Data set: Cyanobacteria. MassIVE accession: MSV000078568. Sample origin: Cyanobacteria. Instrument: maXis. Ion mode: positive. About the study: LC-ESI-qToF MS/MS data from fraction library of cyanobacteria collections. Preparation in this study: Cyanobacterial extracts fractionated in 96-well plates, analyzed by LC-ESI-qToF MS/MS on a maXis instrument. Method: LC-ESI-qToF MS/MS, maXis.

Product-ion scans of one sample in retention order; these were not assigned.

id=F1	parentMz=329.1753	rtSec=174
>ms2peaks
- (47.0399,8)
- (159.1162,9)
- (160.1346,9)
- (181.1200,7)
- (183.0348,9)
- (183.0787,8)
- (201.9239,9)
- (207.1039,9)
- (211.1403,8)
- (215.1165,8)
- (218.0396,9)
- (221.0948,11)
- (223.0701,9)
- (225.1228,8)
- (231.1367,13)
- (236.0564,9)
- (244.9295,9)
- (249.1467,9)
- (251.0895,8)
- (261.0500,8)
- (266.0902,8)
- (271.1682,23)
- (277.1633,8)
- (311.1588,8)
- (312.1236,7)
- (326.8933,10)
- (327.1979,11)
- (329.1728,100)

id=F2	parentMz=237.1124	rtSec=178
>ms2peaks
- (109.1006,8)
- (121.1023,8)
- (123.0459,9)
- (128.9591,8)
- (132.0443,8)
- (132.9997,9)
- (133.0685,8)
- (135.1081,8)
- (137.0863,8)
- (138.9662,8)
- (140.0475,8)
- (148.0634,9)
- (159.1129,8)
- (160.0115,8)
- (161.9939,9)
- (167.0380,8)
- (173.1270,13)
- (179.0692,7)
- (182.0779,10)
- (183.0460,8)
- (189.0862,9)
- (193.1168,8)
- (195.0982,8)
- (203.1451,9)
- (204.0823,9)
- (216.0989,9)
- (235.0977,10)
- (237.1095,100)

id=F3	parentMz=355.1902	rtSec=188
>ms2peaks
- (112.9624,10)
- (123.0789,17)
- (133.0684,9)
- (147.0792,10)
- (173.0116,9)
- (191.1138,10)
- (197.1197,8)
- (242.1406,9)
- (257.2214,9)
- (258.0872,9)
- (260.1504,8)
- (272.0811,10)
- (277.1788,10)
- (279.1931,11)
- (293.0063,9)
- (303.2360,8)
- (307.0916,12)
- (311.1619,9)
- (315.0597,9)
- (321.2187,9)
- (338.2316,9)
- (343.0804,9)
- (352.2350,10)
- (353.0049,9)
- (353.0569,21)
- (353.2259,13)
- (353.3115,9)
- (355.1870,100)

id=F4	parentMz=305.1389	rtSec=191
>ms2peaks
- (105.0734,5)
- (147.0888,4)
- (149.0990,5)
- (159.0862,4)
- (161.0628,4)
- (172.0991,7)
- (175.1068,4)
- (180.0770,4)
- (187.1478,4)
- (201.1019,5)
- (214.0923,4)
- (223.1297,5)
- (229.0579,4)
- (244.0645,5)
- (245.1231,4)
- (247.1360,7)
- (258.9511,9)
- (263.1629,6)
- (268.1103,4)
- (285.1804,7)
- (289.1455,4)
- (289.1972,4)
- (289.2505,4)
- (302.7717,5)
- (303.1245,7)
- (303.1339,6)
- (303.1541,7)
- (305.1378,100)

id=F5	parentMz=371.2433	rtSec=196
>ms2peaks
- (125.0317,4)
- (125.0963,4)
- (147.0863,5)
- (174.1468,5)
- (177.1114,4)
- (187.0416,4)
- (187.0743,4)
- (195.0351,4)
- (195.1324,4)
- (227.0411,4)
- (229.1663,4)
- (236.9165,4)
- (237.1004,4)
- (253.1234,5)
- (269.0561,4)
- (284.9172,4)
- (293.0504,4)
- (302.2143,4)
- (306.1401,4)
- (313.1337,4)
- (321.1793,4)
- (328.1649,4)
- (328.9911,4)
- (329.1887,4)
- (346.0801,4)
- (356.2128,4)
- (369.1672,6)
- (371.2402,100)

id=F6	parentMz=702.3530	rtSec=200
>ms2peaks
- (144.0965,10)
- (267.1529,11)
- (271.0674,10)
- (331.1894,9)
- (347.1841,10)
- (353.1733,10)
- (356.2765,9)
- (358.1460,11)
- (378.1851,9)
- (379.9986,10)
- (384.9847,12)
- (413.1894,10)
- (488.9228,10)
- (508.2505,15)
- (510.2295,10)
- (511.2865,10)
- (526.2360,18)
- (536.2451,10)
- (557.2650,12)
- (559.2541,10)
- (572.2484,10)
- (602.3485,14)
- (625.6579,11)
- (638.3433,41)
- (639.3455,21)
- (679.3318,9)
- (698.2924,11)
- (702.3504,100)

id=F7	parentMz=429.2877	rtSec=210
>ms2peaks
- (105.0734,8)
- (131.0488,7)
- (141.0453,8)
- (150.0946,9)
- (211.1505,7)
- (216.1073,8)
- (223.0048,7)
- (225.1110,6)
- (238.1373,7)
- (243.0301,7)
- (279.1251,7)
- (297.1360,7)
- (298.0664,7)
- (300.2075,6)
- (356.2391,6)
- (356.2767,11)
- (365.2241,7)
- (371.1040,6)
- (384.1653,7)
- (385.0903,7)
- (393.2725,7)
- (394.2627,6)
- (395.1851,8)
- (397.6816,7)
- (411.3146,9)
- (415.2535,10)
- (427.1995,7)
- (429.2831,100)

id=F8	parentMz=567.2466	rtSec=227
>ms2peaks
- (109.0664,53)
- (119.0866,44)
- (129.0674,49)
- (153.0644,48)
- (162.9704,41)
- (183.0296,46)
- (207.0983,50)
- (226.9574,42)
- (237.1434,51)
- (250.1054,43)
- (281.1372,45)
- (332.8688,51)
- (367.1323,47)
- (381.1832,40)
- (381.8285,44)
- (411.2462,51)
- (412.6866,47)
- (429.1675,44)
- (437.1964,100)
- (438.1835,51)
- (453.8297,42)
- (487.9424,40)
- (520.3815,42)
- (521.1536,47)
- (521.7081,57)
- (533.2587,44)
- (547.4801,49)
- (549.2673,42)

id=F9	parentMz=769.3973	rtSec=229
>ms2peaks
- (173.1371,7)
- (199.1114,7)
- (303.1490,6)
- (317.1756,7)
- (340.2365,6)
- (346.1430,7)
- (355.1870,25)
- (357.2126,8)
- (385.2543,8)
- (387.0925,7)
- (410.0562,8)
- (432.9854,8)
- (437.1924,100)
- (438.1967,30)
- (439.1967,12)
- (439.2405,6)
- (498.9281,10)
- (502.2499,7)
- (503.2317,8)
- (535.1950,7)
- (535.9458,6)
- (607.3155,6)
- (615.2328,7)
- (671.5063,8)
- (704.9685,7)
- (719.0129,7)
- (745.6830,8)
- (767.3600,7)

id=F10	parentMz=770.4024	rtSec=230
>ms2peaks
- (148.0147,6)
- (150.0898,5)
- (197.1281,5)
- (222.1260,5)
- (288.1210,6)
- (295.1633,5)
- (311.9164,6)
- (354.2698,5)
- (355.1838,8)
- (356.1886,9)
- (375.1917,5)
- (425.7973,5)
- (437.1931,100)
- (438.1979,17)
- (438.2777,6)
- (438.9738,5)
- (439.1973,15)
- (520.3360,5)
- (521.0762,6)
- (531.1649,5)
- (565.2904,6)
- (609.0090,6)
- (661.5641,5)
- (670.8054,5)
- (680.7596,5)
- (702.2534,6)
- (739.9661,5)

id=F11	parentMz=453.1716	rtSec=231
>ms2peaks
- (137.0164,3)
- (161.0959,2)
- (207.1359,2)
- (237.1713,3)
- (243.1082,3)
- (253.2569,3)
- (269.1154,2)
- (270.8945,2)
- (271.0222,3)
- (276.1576,2)
- (323.2305,3)
- (324.0325,3)
- (324.1830,2)
- (333.1421,2)
- (340.2740,2)
- (350.6759,2)
- (354.1992,2)
- (361.1928,3)
- (363.2420,3)
- (370.2014,3)
- (372.1992,2)
- (374.2292,2)
- (393.8655,3)
- (405.2230,2)
- (414.0849,3)
- (451.2510,2)
- (451.4084,2)
- (453.1688,100)

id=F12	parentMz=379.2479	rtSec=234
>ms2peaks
- (100.9988,7)
- (103.0049,6)
- (105.0739,5)
- (175.0358,6)
- (179.1063,6)
- (181.0800,6)
- (186.9220,6)
- (187.0662,6)
- (225.8792,7)
- (226.1754,5)
- (280.0771,6)
- (284.9543,7)
- (289.2167,7)
- (291.8900,7)
- (292.9053,10)
- (301.1775,6)
- (301.2085,6)
- (309.1578,7)
- (313.1762,7)
- (314.1772,7)
- (319.8900,6)
- (331.1789,6)
- (341.0596,7)
- (361.2605,7)
- (376.2567,6)
- (377.2031,13)
- (377.2498,6)
- (379.2474,100)

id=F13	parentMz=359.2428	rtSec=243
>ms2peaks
- (150.0923,3)
- (163.1255,3)
- (214.9242,3)
- (220.9353,3)
- (226.7535,3)
- (226.9544,3)
- (229.1605,2)
- (231.1290,3)
- (235.1891,2)
- (245.1136,3)
- (263.0992,3)
- (286.2022,3)
- (288.9263,3)
- (293.2036,3)
- (294.2410,3)
- (298.3141,3)
- (316.8889,2)
- (321.2224,3)
- (325.2442,2)
- (325.7038,3)
- (326.2356,2)
- (342.3142,3)
- (343.1469,3)
- (356.1906,3)
- (357.1566,3)
- (357.2015,10)
- (357.2588,3)
- (359.2405,100)

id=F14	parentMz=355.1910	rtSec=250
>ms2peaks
- (122.0961,6)
- (157.0993,5)
- (212.1496,5)
- (219.0931,6)
- (219.1143,5)
- (220.1136,6)
- (222.1231,7)
- (224.9469,6)
- (227.0613,5)
- (227.1222,6)
- (240.8972,6)
- (245.1135,5)
- (265.2730,5)
- (272.0352,5)
- (288.9257,5)
- (295.1975,5)
- (297.1482,6)
- (298.1456,5)
- (311.9341,7)
- (329.9811,5)
- (331.1535,6)
- (332.8761,5)
- (335.2223,6)
- (337.1747,6)
- (341.9165,7)
- (353.2256,9)
- (353.2605,6)
- (355.1884,100)

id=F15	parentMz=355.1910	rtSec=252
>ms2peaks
- (128.0903,7)
- (137.0629,6)
- (157.1244,9)
- (268.0063,8)
- (270.9106,7)
- (272.0584,7)
- (274.8922,8)
- (279.1887,8)
- (280.1672,7)
- (288.9235,11)
- (291.1528,10)
- (291.8324,7)
- (292.9077,7)
- (293.1632,10)
- (295.1819,7)
- (297.1809,8)
- (306.1927,7)
- (311.8781,6)
- (312.1699,6)
- (313.1737,8)
- (319.1747,8)
- (333.8720,7)
- (336.2692,7)
- (337.1186,9)
- (352.2502,6)
- (352.2987,6)
- (353.3717,6)
- (355.1881,100)

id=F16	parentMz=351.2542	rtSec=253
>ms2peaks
- (103.0756,5)
- (109.0665,4)
- (145.1115,5)
- (166.0696,5)
- (166.0901,6)
- (174.0866,5)
- (175.1175,7)
- (179.9757,6)
- (207.1357,6)
- (217.0448,5)
- (221.0744,5)
- (235.2075,5)
- (260.2051,5)
- (275.8863,4)
- (278.9392,5)
- (285.0553,8)
- (297.1384,6)
- (304.9541,6)
- (309.1810,5)
- (309.2090,5)
- (310.1371,5)
- (310.9719,6)
- (312.0784,5)
- (312.1663,6)
- (313.1693,5)
- (329.1756,5)
- (349.1984,92)
- (351.2510,100)

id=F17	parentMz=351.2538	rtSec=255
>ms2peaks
- (58.0604,5)
- (92.0268,5)
- (153.0867,4)
- (161.1286,5)
- (161.1691,4)
- (173.1400,6)
- (181.1015,4)
- (185.1263,5)
- (196.1291,4)
- (225.0784,4)
- (226.9394,5)
- (237.0117,4)
- (239.9592,5)
- (247.1306,5)
- (253.0825,5)
- (265.1111,6)
- (273.9396,4)
- (286.9401,4)
- (297.1569,5)
- (305.1314,5)
- (308.7577,4)
- (315.1977,4)
- (330.0609,4)
- (331.2153,4)
- (336.1414,4)
- (349.1973,49)
- (349.2570,4)
- (351.2504,100)

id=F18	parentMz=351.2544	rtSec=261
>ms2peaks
- (122.8893,7)
- (129.9827,6)
- (132.0855,7)
- (133.9747,6)
- (134.1152,7)
- (140.0499,6)
- (149.1357,8)
- (188.1268,7)
- (194.0571,11)
- (195.0688,6)
- (199.0275,6)
- (205.1185,6)
- (218.1782,6)
- (264.8910,8)
- (266.2240,6)
- (275.2819,6)
- (279.2487,7)
- (288.9329,11)
- (290.9187,7)
- (292.1761,10)
- (302.8922,6)
- (312.1454,6)
- (312.9371,7)
- (327.9286,6)
- (335.9921,6)
- (347.6709,6)
- (349.1814,30)
- (351.2523,100)

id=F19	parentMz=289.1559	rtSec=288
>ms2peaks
- (116.1062,9)
- (140.1110,12)
- (152.9463,11)
- (159.1264,9)
- (160.1344,11)
- (161.0957,8)
- (177.0268,7)
- (182.9488,10)
- (194.9212,10)
- (199.1480,10)
- (220.9411,11)
- (233.0900,37)
- (234.1006,16)
- (242.8658,9)
- (245.9617,7)
- (246.8146,9)
- (246.8553,8)
- (259.1274,9)
- (263.0604,7)
- (271.0742,7)
- (273.2142,28)
- (287.0748,7)
- (287.1201,9)
- (287.2738,8)
- (289.1542,100)

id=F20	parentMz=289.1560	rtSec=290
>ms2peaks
- (114.0883,6)
- (125.0940,7)
- (138.0875,6)
- (144.1072,9)
- (149.0357,8)
- (149.1281,8)
- (160.1320,8)
- (177.0329,10)
- (178.9992,6)
- (194.1493,6)
- (205.0852,6)
- (213.0722,6)
- (214.1280,7)
- (220.9282,7)
- (222.9214,6)
- (224.2040,7)
- (230.0286,8)
- (230.0890,7)
- (230.8958,7)
- (230.9532,6)
- (233.0919,20)
- (234.1004,7)
- (247.0927,8)
- (270.2161,6)
- (270.9069,7)
- (273.2144,15)
- (287.0932,6)
- (289.1535,100)

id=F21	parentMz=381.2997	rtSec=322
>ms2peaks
- (146.1007,7)
- (158.0285,8)
- (178.9942,5)
- (193.1108,6)
- (209.8568,5)
- (219.2225,7)
- (220.0779,6)
- (223.1295,7)
- (251.1229,8)
- (258.9189,8)
- (274.1530,6)
- (287.1892,7)
- (288.0735,8)
- (295.1715,8)
- (319.1528,7)
- (321.2469,6)
- (321.8000,8)
- (335.0617,6)
- (335.2001,6)
- (341.2063,8)
- (353.2065,8)
- (360.1299,6)
- (363.2829,6)
- (365.3190,7)
- (366.9184,6)
- (378.2354,6)
- (379.2618,6)
- (381.2973,100)

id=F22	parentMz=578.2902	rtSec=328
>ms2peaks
- (159.1017,67)
- (166.0776,53)
- (194.9940,63)
- (226.9518,37)
- (254.1168,88)
- (270.9766,57)
- (277.1609,61)
- (319.1219,37)
- (320.9591,39)
- (323.1950,53)
- (328.1440,62)
- (346.1959,39)
- (358.2414,47)
- (371.9193,44)
- (381.1802,38)
- (424.8872,41)
- (437.1463,43)
- (437.9748,52)
- (469.2139,41)
- (476.2109,45)
- (529.9789,54)
- (576.4078,64)
- (578.2908,100)

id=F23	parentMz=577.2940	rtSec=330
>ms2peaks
- (135.1009,8)
- (139.0739,7)
- (142.0659,7)
- (147.1056,7)
- (163.0694,7)
- (171.0693,7)
- (177.1088,6)
- (186.0901,7)
- (208.0846,6)
- (212.1031,6)
- (214.1194,6)
- (220.9232,7)
- (224.1296,7)
- (233.1817,6)
- (254.1182,9)
- (272.1382,9)
- (277.2245,9)
- (309.1596,6)
- (316.2299,6)
- (322.0144,6)
- (328.1513,10)
- (429.8148,8)
- (442.8895,7)
- (444.1385,6)
- (484.8520,8)
- (574.3691,7)
- (575.2920,7)
- (577.2886,100)

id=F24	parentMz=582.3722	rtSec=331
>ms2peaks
- (106.9547,13)
- (156.9474,10)
- (159.1165,10)
- (171.0644,9)
- (183.0918,11)
- (199.1145,11)
- (200.1832,10)
- (202.0856,9)
- (287.1494,14)
- (287.9357,9)
- (321.1584,9)
- (347.1701,9)
- (403.1982,10)
- (404.1379,9)
- (415.0777,9)
- (426.3978,13)
- (444.8988,11)
- (469.2436,10)
- (477.1924,10)
- (483.2459,9)
- (488.9591,8)
- (515.3549,10)
- (519.4428,9)
- (546.2056,11)
- (572.9116,10)
- (579.2789,9)
- (580.3047,18)
- (582.3666,100)

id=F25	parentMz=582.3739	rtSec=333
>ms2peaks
- (142.0733,22)
- (170.0923,19)
- (171.0853,24)
- (177.1221,23)
- (183.0945,20)
- (215.1141,19)
- (229.1005,18)
- (232.1016,23)
- (255.1322,18)
- (281.2044,19)
- (291.1700,19)
- (294.9348,18)
- (311.8397,18)
- (331.1722,21)
- (361.3253,22)
- (365.1450,20)
- (368.7630,19)
- (394.8141,18)
- (396.9565,21)
- (406.1932,18)
- (449.9803,19)
- (489.8795,23)
- (492.7867,22)
- (513.8471,19)
- (579.2870,31)
- (582.3724,100)

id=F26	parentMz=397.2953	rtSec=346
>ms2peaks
- (113.0232,14)
- (115.0514,7)
- (121.0648,7)
- (183.1024,12)
- (187.1398,7)
- (192.9425,8)
- (205.1583,9)
- (254.1837,13)
- (255.1922,7)
- (256.0038,7)
- (258.1194,7)
- (266.1361,7)
- (269.1775,7)
- (271.1826,7)
- (278.0956,8)
- (283.1903,13)
- (284.1905,6)
- (297.2015,6)
- (299.1631,11)
- (312.9827,7)
- (317.2081,10)
- (318.2117,13)
- (323.2216,8)
- (338.9130,7)
- (355.0985,7)
- (379.2798,11)
- (380.2885,7)
- (397.2928,100)

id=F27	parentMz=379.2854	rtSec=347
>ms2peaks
- (122.0610,3)
- (176.1198,3)
- (189.1299,4)
- (196.1264,4)
- (207.0670,3)
- (211.1971,3)
- (212.1642,3)
- (223.0764,3)
- (282.2698,4)
- (293.1769,4)
- (293.2825,4)
- (300.8944,4)
- (310.2143,3)
- (313.6943,3)
- (318.8583,5)
- (319.0432,3)
- (336.0137,3)
- (339.1804,3)
- (340.2186,3)
- (345.2147,4)
- (360.1720,3)
- (360.2627,3)
- (363.3101,3)
- (377.1791,7)
- (377.2331,21)
- (377.3167,3)
- (377.3708,3)
- (379.2812,100)

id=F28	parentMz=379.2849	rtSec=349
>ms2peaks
- (159.0159,3)
- (170.8351,3)
- (173.0822,3)
- (175.0305,3)
- (181.1255,3)
- (221.1304,3)
- (233.9480,3)
- (243.2102,2)
- (254.9537,3)
- (266.1813,3)
- (272.2452,3)
- (288.9222,3)
- (293.0198,3)
- (295.1188,2)
- (297.2492,3)
- (317.2040,2)
- (324.8672,3)
- (332.0594,2)
- (333.0939,3)
- (337.1855,3)
- (338.2022,2)
- (343.0545,3)
- (356.2016,2)
- (358.0784,3)
- (377.1200,3)
- (377.1666,4)
- (377.2278,18)
- (379.2820,100)

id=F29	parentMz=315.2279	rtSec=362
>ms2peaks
- (111.0437,8)
- (137.0653,10)
- (165.0248,10)
- (206.0373,8)
- (207.1071,10)
- (214.9184,8)
- (216.1573,12)
- (220.9265,9)
- (223.0616,10)
- (231.9165,8)
- (232.9299,10)
- (236.1761,9)
- (241.0797,11)
- (246.2024,8)
- (257.1068,11)
- (258.1898,8)
- (258.2793,8)
- (259.2750,8)
- (265.2019,9)
- (269.0402,9)
- (274.1437,9)
- (277.9397,8)
- (279.2269,9)
- (281.0774,8)
- (296.2930,11)
- (298.0977,8)
- (313.2092,18)
- (315.2251,100)

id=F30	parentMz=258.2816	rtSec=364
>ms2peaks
- (91.0556,5)
- (95.0836,5)
- (111.0813,6)
- (111.1137,6)
- (117.0323,5)
- (123.0789,9)
- (137.0931,5)
- (140.9201,6)
- (149.0942,5)
- (150.0581,7)
- (179.1035,6)
- (179.9489,5)
- (207.1804,8)
- (214.0700,6)
- (214.9227,8)
- (217.0710,5)
- (218.9311,5)
- (219.0990,6)
- (220.0840,7)
- (223.1743,5)
- (238.1282,6)
- (239.1550,8)
- (240.1780,6)
- (256.1150,5)
- (256.2660,5)
- (256.3014,19)
- (258.2791,100)

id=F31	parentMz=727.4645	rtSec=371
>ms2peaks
- (57.0021,8)
- (158.9681,12)
- (179.0395,8)
- (218.1159,9)
- (223.0909,9)
- (225.1497,10)
- (263.1214,8)
- (308.1385,7)
- (329.1028,8)
- (339.9941,7)
- (362.2972,7)
- (374.1474,7)
- (382.0303,8)
- (399.1154,7)
- (407.2035,7)
- (419.1943,7)
- (441.2866,7)
- (490.2747,9)
- (504.7908,8)
- (589.1489,8)
- (623.8123,9)
- (639.7096,7)
- (647.2894,8)
- (648.3564,7)
- (720.3848,8)
- (723.3846,7)
- (723.4885,7)
- (727.4556,100)

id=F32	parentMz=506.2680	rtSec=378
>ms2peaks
- (133.1028,8)
- (150.0946,7)
- (156.0757,9)
- (164.1060,12)
- (179.0703,7)
- (183.1400,7)
- (192.0988,7)
- (193.1082,7)
- (230.1073,8)
- (232.1224,8)
- (260.9695,10)
- (261.1754,7)
- (320.8620,10)
- (335.1348,8)
- (381.0199,7)
- (435.8810,6)
- (437.2367,7)
- (439.8541,6)
- (449.7811,7)
- (450.7904,6)
- (459.8914,7)
- (460.2159,7)
- (463.2522,6)
- (466.1697,7)
- (470.2867,8)
- (481.8200,8)
- (487.3665,9)
- (506.2654,100)

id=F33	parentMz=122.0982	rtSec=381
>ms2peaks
- (74.1078,6)
- (93.0799,6)
- (95.0681,6)
- (106.0643,15)
- (106.9896,8)
- (107.0724,12)
- (109.8806,6)
- (122.0971,100)

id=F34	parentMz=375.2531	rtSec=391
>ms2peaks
- (121.1065,3)
- (137.1283,3)
- (143.8772,4)
- (183.2130,3)
- (202.8956,3)
- (237.1836,4)
- (239.0847,3)
- (280.9041,3)
- (295.1740,3)
- (299.0161,3)
- (301.1848,3)
- (312.8773,3)
- (315.1344,4)
- (328.2269,3)
- (331.8597,3)
- (332.1942,3)
- (332.8875,3)
- (333.0800,3)
- (340.1711,4)
- (345.3666,4)
- (357.0178,3)
- (361.2950,3)
- (365.1791,4)
- (373.1635,3)
- (373.2280,4)
- (373.2644,6)
- (373.2949,6)
- (375.2511,100)

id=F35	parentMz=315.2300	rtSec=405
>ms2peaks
- (107.9678,6)
- (111.1152,8)
- (129.9942,7)
- (135.0759,9)
- (149.0217,7)
- (149.0630,8)
- (176.8922,8)
- (179.1493,7)
- (214.9100,9)
- (215.9266,7)
- (231.1023,6)
- (237.1501,8)
- (241.0647,7)
- (246.1091,8)
- (248.9083,6)
- (251.9413,7)
- (260.1703,9)
- (260.8642,9)
- (265.0079,10)
- (271.0029,8)
- (281.2447,6)
- (298.1773,6)
- (313.1680,6)
- (313.2197,15)
- (315.2274,100)

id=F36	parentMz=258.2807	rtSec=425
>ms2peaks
- (113.0958,7)
- (116.1127,9)
- (123.1210,8)
- (125.0987,9)
- (131.1060,6)
- (135.0479,7)
- (135.1104,7)
- (160.1374,8)
- (161.1414,8)
- (185.1198,7)
- (189.0889,7)
- (195.9063,6)
- (205.1983,8)
- (207.1673,7)
- (209.1803,9)
- (215.0790,6)
- (219.0521,6)
- (219.0904,7)
- (220.2083,8)
- (234.9909,7)
- (239.1466,8)
- (242.1130,6)
- (253.0414,7)
- (255.1177,12)
- (256.1663,6)
- (256.2632,14)
- (256.2905,8)
- (258.2793,100)

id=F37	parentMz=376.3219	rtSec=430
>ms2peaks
- (95.0876,7)
- (122.0918,5)
- (147.0817,6)
- (174.9859,5)
- (192.9453,4)
- (220.9295,4)
- (240.9623,5)
- (290.9287,4)
- (294.2274,7)
- (300.3424,5)
- (300.8876,5)
- (312.1207,4)
- (316.1632,4)
- (323.1409,4)
- (333.2178,4)
- (337.1786,4)
- (352.1195,4)
- (368.3119,4)
- (374.2282,4)
- (374.4062,5)
- (376.3185,100)

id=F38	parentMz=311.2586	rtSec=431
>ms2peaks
- (115.0579,2)
- (132.9974,2)
- (167.0997,2)
- (183.0783,2)
- (186.9222,2)
- (229.0914,2)
- (230.9659,2)
- (233.1153,2)
- (243.1392,2)
- (248.8986,2)
- (252.9053,2)
- (257.7743,2)
- (258.8586,2)
- (259.8683,2)
- (264.9201,2)
- (267.1795,2)
- (269.1121,2)
- (277.8104,2)
- (290.8881,2)
- (296.2954,9)
- (305.0794,3)
- (308.7334,2)
- (309.1297,17)
- (309.1946,2)
- (309.3142,2)
- (311.2574,100)

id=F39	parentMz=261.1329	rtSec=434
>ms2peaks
- (121.9379,6)
- (142.1159,7)
- (158.9633,6)
- (176.0036,6)
- (191.0919,7)
- (191.2185,6)
- (201.0033,6)
- (202.1307,7)
- (222.0105,6)
- (258.2793,7)
- (259.0738,7)
- (259.1180,6)
- (259.1500,8)
- (259.2808,20)
- (259.3102,9)
- (261.1322,100)

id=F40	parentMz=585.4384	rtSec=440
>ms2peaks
- (158.9608,4)
- (175.1149,4)
- (203.0684,5)
- (226.9545,4)
- (235.0976,4)
- (242.9219,4)
- (258.0970,4)
- (275.1166,4)
- (292.9111,4)
- (330.2598,4)
- (348.2796,4)
- (373.9633,4)
- (402.8864,4)
- (403.1221,4)
- (416.2501,4)
- (428.6938,5)
- (430.8972,4)
- (431.1740,4)
- (452.8130,4)
- (484.3532,4)
- (532.7582,4)
- (547.2012,4)
- (582.2798,4)
- (582.3527,3)
- (583.3027,3)
- (585.4346,100)

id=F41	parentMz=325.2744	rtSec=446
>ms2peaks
- (139.0812,5)
- (168.0092,6)
- (183.0702,6)
- (189.0561,5)
- (209.0767,6)
- (219.8984,5)
- (232.9391,5)
- (234.0827,5)
- (241.2591,6)
- (243.0989,7)
- (247.2623,5)
- (249.1467,5)
- (256.2588,5)
- (256.9059,5)
- (267.2674,5)
- (277.1043,5)
- (281.1409,6)
- (282.8990,6)
- (285.2747,7)
- (286.0981,5)
- (286.3087,7)
- (287.3127,5)
- (308.2511,8)
- (311.1581,6)
- (323.1231,7)
- (323.2207,8)
- (323.2555,13)
- (325.2715,100)

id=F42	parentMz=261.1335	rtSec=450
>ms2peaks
- (49.9291,6)
- (122.1051,6)
- (123.1144,7)
- (156.9873,6)
- (168.0788,7)
- (173.1479,6)
- (178.9467,6)
- (189.0123,6)
- (216.1340,7)
- (216.8720,6)
- (219.1671,7)
- (221.1456,7)
- (259.1107,8)
- (259.2867,28)
- (261.1310,100)

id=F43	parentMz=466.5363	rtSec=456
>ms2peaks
- (137.0674,8)
- (141.1281,9)
- (175.0304,7)
- (183.9623,7)
- (192.9865,7)
- (207.1727,7)
- (214.2534,7)
- (217.1090,8)
- (243.8344,7)
- (268.9941,9)
- (270.9725,7)
- (296.3268,9)
- (297.2457,6)
- (314.1241,9)
- (330.9083,7)
- (371.9182,6)
- (378.8551,8)
- (422.8413,8)
- (430.7809,9)
- (433.7436,7)
- (434.1499,7)
- (446.3349,8)
- (450.3298,7)
- (463.2790,30)
- (464.1778,8)
- (464.2762,12)
- (464.7697,9)
- (466.5320,100)

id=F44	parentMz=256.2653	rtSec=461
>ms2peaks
- (45.9920,3)
- (113.0957,2)
- (128.9543,2)
- (135.1172,3)
- (144.1396,2)
- (153.1678,2)
- (165.9053,2)
- (171.1344,3)
- (183.9111,2)
- (189.0175,2)
- (197.0222,2)
- (210.1281,2)
- (213.9273,2)
- (214.1165,2)
- (214.9211,2)
- (219.2087,2)
- (222.1260,2)
- (232.9296,2)
- (240.3013,3)
- (247.0397,2)
- (254.2563,2)
- (256.2637,100)

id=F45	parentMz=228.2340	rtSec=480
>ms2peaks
- (99.0796,4)
- (128.9541,4)
- (143.0090,4)
- (143.9585,3)
- (143.9984,6)
- (145.9347,7)
- (146.0981,4)
- (157.9732,5)
- (158.9566,4)
- (167.0194,3)
- (173.8997,3)
- (176.1245,6)
- (184.8901,6)
- (185.1300,5)
- (186.9558,14)
- (187.0576,6)
- (194.1297,6)
- (204.9610,4)
- (228.2321,100)

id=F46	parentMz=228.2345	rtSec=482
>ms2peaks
- (100.9548,7)
- (111.1139,5)
- (118.9693,4)
- (120.0877,4)
- (145.9284,16)
- (149.8314,6)
- (154.9488,4)
- (158.0961,4)
- (158.9681,6)
- (161.9480,4)
- (163.9418,4)
- (163.9678,5)
- (183.1964,4)
- (184.1675,4)
- (186.9568,11)
- (203.1646,5)
- (205.0383,3)
- (210.2203,5)
- (228.2330,100)

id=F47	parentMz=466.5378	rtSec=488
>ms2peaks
- (104.9083,5)
- (215.0467,6)
- (226.9484,9)
- (242.2832,6)
- (246.8522,7)
- (262.9314,7)
- (288.9258,5)
- (308.2578,5)
- (327.9293,5)
- (330.9074,5)
- (331.2225,5)
- (333.2540,6)
- (338.6528,5)
- (341.9976,6)
- (353.1995,7)
- (356.8933,5)
- (398.8815,7)
- (405.8157,5)
- (418.9709,6)
- (422.8540,6)
- (425.1777,6)
- (463.2755,7)
- (463.3059,15)
- (463.7825,11)
- (464.1997,7)
- (464.2862,13)
- (464.7811,6)
- (466.5360,100)

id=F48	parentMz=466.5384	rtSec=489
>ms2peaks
- (141.0219,5)
- (141.1449,5)
- (194.9993,5)
- (283.1724,5)
- (319.0362,4)
- (327.9351,5)
- (329.0602,5)
- (329.2516,5)
- (330.9200,6)
- (332.9450,3)
- (338.1954,4)
- (350.9069,6)
- (356.0594,4)
- (362.2337,5)
- (362.9196,5)
- (401.9443,5)
- (407.3370,5)
- (426.9774,6)
- (434.2793,4)
- (463.1924,4)
- (463.2768,16)
- (463.7814,11)
- (464.2430,4)
- (464.2747,9)
- (464.3287,4)
- (464.7877,4)
- (466.5358,100)

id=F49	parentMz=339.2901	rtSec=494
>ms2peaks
- (175.0385,6)
- (268.2310,5)
- (299.1913,5)
- (299.9009,5)
- (301.2086,4)
- (331.1898,6)
- (337.1110,5)
- (337.2186,8)
- (337.2442,8)
- (339.2859,100)

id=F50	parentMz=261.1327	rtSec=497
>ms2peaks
- (111.1149,6)
- (157.9286,7)
- (169.1589,7)
- (180.9542,5)
- (219.0106,6)
- (237.9102,6)
- (259.0869,5)
- (259.1658,6)
- (259.2194,6)
- (259.2823,21)
- (261.1310,100)

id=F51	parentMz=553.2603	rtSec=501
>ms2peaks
- (178.9624,6)
- (188.1020,7)
- (193.0888,7)
- (213.0782,8)
- (226.9453,8)
- (235.0882,6)
- (267.1563,5)
- (282.1726,5)
- (288.9324,5)
- (298.0459,5)
- (324.3115,6)
- (326.8648,5)
- (352.8851,5)
- (371.9260,6)
- (374.3094,6)
- (414.8721,6)
- (419.1825,5)
- (420.1977,5)
- (420.8793,5)
- (443.8493,5)
- (449.8824,6)
- (482.8122,6)
- (540.7716,5)
- (550.2648,5)
- (550.6346,5)
- (551.3539,25)
- (551.4408,6)
- (553.2535,100)
